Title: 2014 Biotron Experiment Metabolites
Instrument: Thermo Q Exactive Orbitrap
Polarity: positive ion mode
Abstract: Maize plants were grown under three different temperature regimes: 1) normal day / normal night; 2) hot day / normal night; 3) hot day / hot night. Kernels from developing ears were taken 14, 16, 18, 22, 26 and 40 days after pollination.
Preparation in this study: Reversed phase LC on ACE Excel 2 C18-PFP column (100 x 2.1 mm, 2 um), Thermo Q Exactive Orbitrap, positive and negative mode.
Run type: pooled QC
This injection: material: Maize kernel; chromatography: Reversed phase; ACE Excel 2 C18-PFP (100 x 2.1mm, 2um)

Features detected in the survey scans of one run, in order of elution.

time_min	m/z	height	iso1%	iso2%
3.58	266.0334	1.2e5	-	-
3.58	204.0634	4.0e5	-	-
3.58	119.0497	9.8e4	-	-
3.61	100.0334	1.2e5	-	-
3.61	275.1099	2.6e5	-	-
3.72	104.5238	9.9e4	-	-
3.76	102.0345	5.8e5	-	-
3.76	70.0133	2.7e5	-	-
3.76	81.5213	1.7e5	-	-
3.76	104.5239	1.5e5	-	-
3.76	100.0334	1.2e5	-	-
3.76	79.5203	1.0e5	-	-
3.80	351.5355	8.8e4	27	-
3.81	332.5615	1.0e6	-	-
3.81	123.0558	7.7e5	-	-
3.81	664.1172	9.8e4	28	-
3.83	333.0639	2.3e5	-	-
3.83	126.0552	9.9e4	-	-
3.83	81.5213	1.2e5	-	-
3.84	100.0333	1.0e5	-	-
3.88	81.5212	1.2e5	-	-
3.97	88.5256	1.2e5	-	-
3.97	81.5212	1.3e5	-	-
4.00	126.0552	9.6e4	-	-
4.04	232.9284	8.6e4	-	-
4.05	91.0282	1.7e5	-	-
4.06	116.9479	1.0e5	-	-
4.07	126.0551	9.3e4	-	-
4.09	81.5212	1.2e5	-	-
4.12	160.9727	9.5e4	-	-
4.12	154.9640	8.3e4	-	-
4.13	126.0552	9.0e4	-	-
4.15	81.5212	1.3e5	-	-
4.17	104.5239	1.1e5	-	-
4.22	307.0833	1.4e5	-	-
4.22	126.0552	9.4e4	-	-
4.23	152.9977	3.2e5	-	-
4.29	157.9742	2.0e5	-	-
4.33	100.0334	1.2e5	-	-
4.36	256.9084	1.7e5	-	-
4.36	81.5212	1.2e5	-	-
4.39	126.0552	9.1e4	-	-
4.40	81.5212	1.2e5	-	-
4.42	79.5203	1.0e5	-	-
4.43	134.9582	1.7e5	-	-
4.44	106.9926	1.7e5	-	-
4.45	126.0552	9.2e4	-	-
4.49	100.0334	1.0e5	-	-
4.50	81.5212	1.5e5	-	-
4.56	100.0334	1.3e5	-	-
4.59	125.0031	3.6e5	-	-
4.59	173.0785	1.7e5	-	-
4.59	196.9328	9.5e4	-	-
4.60	81.5212	1.2e5	-	-
4.64	126.0552	9.0e4	-	-
4.64	90.5134	8.7e4	-	-
4.67	126.0551	7.9e4	-	-
4.67	134.9872	2.2e5	-	-
4.69	115.9705	2.8e5	-	-
4.71	204.9280	7.7e4	-	-
4.71	145.9613	7.5e4	-	-
4.72	176.9808	3.4e5	-	-
4.72	170.9734	1.2e5	-	-
4.72	228.9138	9.9e4	-	-
4.72	174.9852	9.0e4	-	-
4.74	145.0004	1.0e5	-	-
4.77	81.5213	1.4e5	-	-
4.78	126.0552	9.0e4	-	-
4.82	123.0143	1.0e5	-	-
4.85	81.5212	1.1e5	-	-
4.87	144.9922	7.4e4	-	-
4.91	187.9643	1.6e5	-	-
4.92	190.0023	1.9e5	-	-
4.92	213.9227	7.7e4	-	-
4.93	135.9458	1.0e6	-	-
4.93	107.9511	1.7e5	-	-
4.93	100.9996	4.7e5	-	-
4.93	118.9624	2.5e5	-	-
4.93	200.9474	2.3e5	-	-
4.93	126.0551	1.0e5	-	-
4.95	99.0040	8.2e5	-	-
4.96	194.9439	2.4e5	-	-
4.97	81.5212	1.0e5	-	-
5.00	126.0552	8.3e4	-	-
5.01	184.9697	9.1e4	-	-
5.02	81.5213	1.2e5	-	-
5.05	91.0282	1.6e5	-	-
5.05	126.0552	8.5e4	-	-
5.09	133.9504	7.5e4	-	-
5.11	126.0552	7.8e4	-	-
5.12	126.9985	1.2e6	-	-
5.12	83.0224	2.3e5	-	-
5.12	124.9742	1.1e5	-	-
5.13	146.9581	8.0e4	-	-
5.15	97.0083	1.9e5	-	-
5.17	104.5239	1.7e5	-	-
5.17	81.5212	1.4e5	-	-
5.18	170.9580	1.6e5	-	-
5.18	135.9566	8.1e4	-	-
5.18	114.9716	3.3e5	-	-
5.20	164.9483	7.0e5	-	-
5.20	193.0684	1.4e5	-	-
5.21	216.9198	1.0e5	-	-
5.21	126.0552	8.6e4	-	-
5.21	105.0039	3.5e5	-	-
5.23	130.9656	9.2e5	-	-
5.24	166.9864	8.9e5	-	-
5.24	181.9510	4.2e5	-	-
5.24	138.9917	3.8e5	-	-
5.24	163.0029	8.4e4	-	-
5.24	144.9613	1.0e6	-	-
5.24	125.9615	2.9e5	-	-
5.24	146.9376	1.6e5	-	-
5.24	120.9667	1.0e5	-	-
5.26	117.9665	2.3e5	-	-
5.26	119.0100	2.2e5	-	-
5.26	100.0334	1.0e5	-	-
5.26	126.0551	7.8e4	-	-
5.27	142.9662	1.0e5	-	-
5.27	143.9592	1.6e5	-	-
5.29	163.9650	1.7e5	-	-
5.29	172.9525	1.9e5	-	-
5.29	126.0551	9.5e4	-	-
5.31	129.0526	1.0e5	-	-
5.32	81.5212	1.1e5	-	-
5.35	154.9934	1.9e5	-	-
5.36	151.0091	9.1e4	-	-
5.36	136.0737	8.9e4	-	-
5.38	106.9637	1.2e5	-	-
5.38	132.9986	8.9e4	-	-
5.39	126.0552	8.8e4	-	-
5.43	161.9697	4.6e5	-	-
5.44	231.9335	9.7e4	-	-
5.45	153.9563	1.0e6	-	-
5.45	143.9653	8.8e4	-	-
5.45	126.0552	8.6e4	-	-
5.48	81.5213	1.2e5	-	-
5.49	163.9406	5.8e5	-	-
5.49	91.0397	2.6e5	-	-
5.51	252.0730	9.5e4	-	-
5.52	126.0552	7.9e4	-	-
5.56	81.5212	1.2e5	-	-
5.58	126.0552	8.3e4	-	-
5.60	70.0133	2.6e5	-	-
5.60	81.5212	1.7e5	-	-
5.60	115.0394	1.3e5	-	-
5.61	126.0552	7.6e4	-	-
5.64	81.5212	1.9e5	-	-
5.70	70.0133	4.2e5	-	-
5.70	102.5361	8.0e4	-	-
5.70	81.0151	7.7e4	-	-
5.75	70.0133	5.5e5	-	-
5.75	104.5239	2.9e5	-	-
5.75	93.0160	2.1e5	-	-
5.75	102.0213	1.2e5	-	-
5.76	184.9858	9.5e5	-	-
5.76	186.9813	3.6e5	-	-
5.76	126.9901	1.1e5	-	-
5.78	128.0197	4.3e5	-	-
5.79	70.0133	6.2e5	-	-
5.79	81.5212	5.7e5	-	-
5.81	79.5203	1.4e5	-	-
5.81	122.5476	1.7e5	-	-
5.82	81.5212	5.0e5	-	-
5.82	88.5256	1.3e5	-	-
5.84	90.0204	7.7e4	-	-
5.86	120.0241	3.3e5	-	-
5.86	139.9636	1.7e5	-	-
5.87	148.0187	1.9e5	-	-
5.87	81.5212	6.4e5	-	-
5.87	223.9634	8.9e4	-	-
5.88	124.0154	5.3e5	-	-
5.88	140.9822	2.7e5	-	-
5.89	213.0185	9.9e4	-	-
5.89	142.9622	8.0e4	-	-
5.90	204.9669	1.2e5	-	-
5.90	167.9774	5.5e5	-	-
5.91	122.0197	1.0e6	-	-
5.92	70.0133	5.7e5	-	-
5.92	290.0861	2.0e5	-	-
5.94	223.9882	2.5e5	-	-
5.95	195.9684	2.2e5	-	-
5.95	122.5476	8.1e5	-	-
5.95	70.0133	6.2e5	-	-
5.96	129.9795	7.7e4	-	-
5.96	138.9863	3.0e5	-	-
5.98	70.0133	6.4e5	-	-
5.99	141.9781	6.5e5	-	-
5.99	217.9596	1.5e5	-	-
5.99	279.9246	1.2e5	-	-
6.00	99.0144	8.2e4	-	-
6.01	100.0334	3.6e5	-	-
6.02	176.9720	7.1e5	3	-
6.02	180.9900	2.0e5	-	-
6.02	176.0135	1.3e5	-	-
6.02	99.0144	1.2e5	-	-
6.03	126.9900	9.0e4	-	-
6.05	81.5212	1.2e6	-	-
6.05	183.9892	1.5e5	-	-
6.05	130.0083	2.1e5	-	-
